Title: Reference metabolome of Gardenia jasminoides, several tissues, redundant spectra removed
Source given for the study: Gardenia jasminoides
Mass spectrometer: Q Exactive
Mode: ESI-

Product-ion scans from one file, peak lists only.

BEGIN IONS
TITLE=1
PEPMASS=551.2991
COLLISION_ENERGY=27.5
279.2327 100
551.2972 84
61.9883 72
339.3102 63
END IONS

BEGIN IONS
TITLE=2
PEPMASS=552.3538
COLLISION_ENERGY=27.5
61.9883 100
END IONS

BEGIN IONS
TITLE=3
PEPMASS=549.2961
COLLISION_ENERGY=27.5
96.9601 100
END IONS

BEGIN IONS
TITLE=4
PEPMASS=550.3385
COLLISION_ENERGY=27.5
61.9883 100
END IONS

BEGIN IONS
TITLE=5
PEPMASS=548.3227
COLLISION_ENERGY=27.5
61.9883 100
END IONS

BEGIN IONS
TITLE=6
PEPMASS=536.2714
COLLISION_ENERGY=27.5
61.9883 100
END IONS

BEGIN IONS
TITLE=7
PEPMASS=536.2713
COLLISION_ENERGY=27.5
61.9883 100
END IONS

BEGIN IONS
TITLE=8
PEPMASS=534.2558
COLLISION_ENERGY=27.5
61.9883 100
END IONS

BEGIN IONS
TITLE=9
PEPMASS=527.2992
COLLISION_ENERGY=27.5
469.3332 100
82.9543 83
59.0137 77
277.2177 69
429.3003 59
274.8932 50
255.2315 48
62.9702 47
465.0719 46
77.9203 37
END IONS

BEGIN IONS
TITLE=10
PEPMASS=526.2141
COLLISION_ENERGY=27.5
61.9883 100
END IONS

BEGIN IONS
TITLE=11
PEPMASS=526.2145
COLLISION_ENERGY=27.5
61.9883 100
466.2372 3
END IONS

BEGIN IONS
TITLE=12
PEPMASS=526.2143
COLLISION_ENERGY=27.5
61.9883 100
END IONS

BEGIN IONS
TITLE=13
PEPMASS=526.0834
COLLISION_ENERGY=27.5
463.0879 100
300.0273 76
271.0244 40
301.0350 34
61.9883 20
255.0296 18
151.0034 8
243.0290 7
178.9989 4
464.0930 4
80.9651 3
END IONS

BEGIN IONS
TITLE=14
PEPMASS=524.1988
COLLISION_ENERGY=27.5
61.9883 100
END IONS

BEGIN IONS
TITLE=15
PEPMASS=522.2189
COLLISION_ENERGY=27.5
61.9883 100
59.0138 39
161.0244 33
133.0297 12
191.0567 6
173.0456 5
135.0451 5
179.0351 5
101.0244 4
335.0773 4
57.0344 4
71.0138 4
99.0453 3
END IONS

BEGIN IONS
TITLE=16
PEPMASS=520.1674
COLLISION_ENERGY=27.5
61.9883 100
END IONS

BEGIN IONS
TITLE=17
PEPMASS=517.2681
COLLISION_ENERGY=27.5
96.9601 100
281.2486 79
253.0925 10
59.0139 5
END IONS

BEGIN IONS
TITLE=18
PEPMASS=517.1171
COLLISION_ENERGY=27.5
112.9856 100
68.9957 79
END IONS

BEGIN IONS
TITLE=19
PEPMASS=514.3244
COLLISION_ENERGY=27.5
61.9883 100
END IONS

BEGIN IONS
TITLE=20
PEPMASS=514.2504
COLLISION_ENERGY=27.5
61.9883 100
96.9601 6
END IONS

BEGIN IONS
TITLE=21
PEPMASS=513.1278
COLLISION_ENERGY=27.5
96.9601 100
END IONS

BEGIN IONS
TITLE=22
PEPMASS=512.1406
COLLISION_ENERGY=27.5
191.0561 100
257.0818 14
187.0764 8
449.1457 7
85.0295 7
93.0346 4
END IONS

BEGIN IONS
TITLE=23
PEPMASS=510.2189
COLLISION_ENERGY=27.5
61.9883 100
END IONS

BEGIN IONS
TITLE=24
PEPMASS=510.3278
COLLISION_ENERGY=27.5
61.9883 100
END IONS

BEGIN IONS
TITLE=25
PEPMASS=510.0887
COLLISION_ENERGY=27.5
61.9883 100
447.0931 100
284.0326 58
255.0300 40
227.0349 29
285.0395 13
96.9601 8
448.0963 5
256.0373 5
191.0562 4
116.9286 3
END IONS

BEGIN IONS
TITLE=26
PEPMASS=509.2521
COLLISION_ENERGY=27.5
309.2070 100
61.9883 62
509.2522 29
197.1186 20
209.1180 10
473.2735 5
291.1964 4
111.0815 4
181.0716 4
225.1123 4
109.0659 3
END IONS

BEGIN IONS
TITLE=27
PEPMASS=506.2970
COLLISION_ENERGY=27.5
61.9883 100
279.2328 4
END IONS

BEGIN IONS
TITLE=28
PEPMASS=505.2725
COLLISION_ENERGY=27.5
59.0137 100
505.2739 38
96.9601 36
439.3206 30
487.3402 23
447.3025 20
113.1012 16
89.0789 16
END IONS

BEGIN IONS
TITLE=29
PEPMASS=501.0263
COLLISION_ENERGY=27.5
217.0031 100
59.0138 83
359.0148 73
201.0257 38
174.9925 24
292.9611 5
343.0367 5
157.0353 4
360.0176 4
250.9515 4
192.9609 3
334.9729 3
END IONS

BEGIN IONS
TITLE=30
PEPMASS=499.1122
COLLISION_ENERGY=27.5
96.9602 100
END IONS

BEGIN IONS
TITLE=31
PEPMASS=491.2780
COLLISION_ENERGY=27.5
59.0137 100
146.0203 63
61.9883 59
256.0307 52
157.8631 50
216.0052 49
END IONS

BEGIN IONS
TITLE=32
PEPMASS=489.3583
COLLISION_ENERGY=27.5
489.3610 100
471.3506 1
73.0295 1
END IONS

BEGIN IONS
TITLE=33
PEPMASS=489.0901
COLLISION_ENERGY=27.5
96.9601 100
96.9693 13
391.1248 9
78.9590 8
END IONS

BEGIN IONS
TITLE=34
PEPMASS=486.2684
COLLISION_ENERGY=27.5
337.2172 100
88.0404 49
486.2680 18
338.2206 6
163.1127 3
END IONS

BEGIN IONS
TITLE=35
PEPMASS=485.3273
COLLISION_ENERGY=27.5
485.3341 100
447.3098 2
467.3151 2
409.2740 2
455.3165 2
405.2806 1
423.2906 1
375.3081 1
437.2648 1
58.0059 1
71.0139 1
393.2790 1
407.2590 1
421.2754 1
467.2652 1
59.0137 1
75.0088 1
363.3055 1
57.0346 1
75.0395 1
274.1206 1
399.2496 1
END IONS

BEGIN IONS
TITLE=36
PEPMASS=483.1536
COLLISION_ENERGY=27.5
96.9602 100
191.0562 7
END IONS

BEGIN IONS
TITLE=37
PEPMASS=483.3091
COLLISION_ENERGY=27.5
283.2651 100
255.2340 59
62.0294 45
408.4244 41
373.4318 40
441.8757 40
56.0207 37
130.1618 36
END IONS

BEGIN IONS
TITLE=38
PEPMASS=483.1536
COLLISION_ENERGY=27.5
96.9602 100
191.0562 7
END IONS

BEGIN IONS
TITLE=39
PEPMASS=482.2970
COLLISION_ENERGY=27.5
61.9883 100
255.2331 8
END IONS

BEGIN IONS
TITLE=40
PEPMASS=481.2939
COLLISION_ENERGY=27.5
281.2485 100
481.2961 37
61.9882 24
152.9960 19
356.2814 12
346.8434 11
END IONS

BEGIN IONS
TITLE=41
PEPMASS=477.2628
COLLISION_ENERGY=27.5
277.2172 100
78.9591 85
280.2361 77
279.2329 26
171.0065 12
152.9960 9
196.0379 7
59.0137 5
140.0116 5
278.2208 4
197.0417 3
403.2475 3
END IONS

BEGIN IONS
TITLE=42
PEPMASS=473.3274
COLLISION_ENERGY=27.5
473.3272 100
57.0344 2
78.9591 1
427.3221 1
397.3125 1
443.3205 1
425.3065 1
END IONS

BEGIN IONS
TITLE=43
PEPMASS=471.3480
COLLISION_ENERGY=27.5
471.3478 100
END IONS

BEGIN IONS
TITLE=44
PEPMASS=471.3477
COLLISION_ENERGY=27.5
471.3477 100
453.3374 2
69.3983 1
423.3285 1
END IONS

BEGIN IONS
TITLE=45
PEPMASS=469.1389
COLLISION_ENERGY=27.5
96.9602 100
469.1365 89
349.0963 19
409.1166 15
307.0852 7
59.0138 6
138.0199 5
289.0757 5
227.1290 5
88.9882 5
138.9709 4
END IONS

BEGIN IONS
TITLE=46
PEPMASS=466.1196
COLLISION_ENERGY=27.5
61.9883 100
END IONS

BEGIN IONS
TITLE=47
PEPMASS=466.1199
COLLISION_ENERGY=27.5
61.9883 100
END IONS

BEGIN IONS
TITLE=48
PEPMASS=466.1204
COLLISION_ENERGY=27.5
61.9883 100
END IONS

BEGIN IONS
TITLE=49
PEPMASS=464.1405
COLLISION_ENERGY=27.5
61.9883 100
END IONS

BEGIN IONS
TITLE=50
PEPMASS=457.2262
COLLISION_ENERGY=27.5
115.9208 100
172.9546 7
457.2259 7
116.9286 6
99.9258 5
100.9336 4
END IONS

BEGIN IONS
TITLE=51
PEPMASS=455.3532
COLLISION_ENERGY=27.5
455.3530 100
END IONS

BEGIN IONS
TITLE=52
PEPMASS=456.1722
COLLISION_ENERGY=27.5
61.9883 100
END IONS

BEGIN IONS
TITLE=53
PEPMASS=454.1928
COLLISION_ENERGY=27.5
61.9883 100
END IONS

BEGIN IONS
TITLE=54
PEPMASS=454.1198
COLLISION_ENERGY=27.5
61.9883 100
391.1243 4
END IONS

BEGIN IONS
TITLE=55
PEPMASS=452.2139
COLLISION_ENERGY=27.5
61.9883 100
96.9601 23
59.0139 3
END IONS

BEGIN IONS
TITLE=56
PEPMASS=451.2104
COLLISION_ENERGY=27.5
61.9883 100
207.1018 67
305.8114 60
298.2750 59
199.0985 58
190.1973 57
93.9189 54
END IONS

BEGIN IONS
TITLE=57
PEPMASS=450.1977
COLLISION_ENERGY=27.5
61.9883 100
125.0245 8
260.0644 7
270.0491 6
59.0138 5
288.0598 4
191.0564 4
387.1660 3
126.0278 3
259.0606 3
END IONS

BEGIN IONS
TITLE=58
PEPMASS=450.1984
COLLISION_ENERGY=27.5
61.9883 100
191.0562 18
192.0595 7
59.0138 6
93.0346 4
END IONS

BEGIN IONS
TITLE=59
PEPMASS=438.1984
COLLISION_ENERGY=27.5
61.9883 100
END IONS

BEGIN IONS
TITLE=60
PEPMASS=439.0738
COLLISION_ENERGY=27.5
96.9601 100
96.9696 29
78.9591 12
END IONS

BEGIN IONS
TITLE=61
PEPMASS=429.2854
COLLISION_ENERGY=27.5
59.0138 100
END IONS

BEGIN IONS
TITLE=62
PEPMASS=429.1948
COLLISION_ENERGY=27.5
115.9208 100
116.9287 6
429.1951 6
99.9259 5
172.9546 5
100.9336 4
116.9209 4
END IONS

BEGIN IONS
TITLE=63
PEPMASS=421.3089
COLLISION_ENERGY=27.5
80.9652 100
70.9473 48
70.9438 46
371.0176 31
227.9821 24
END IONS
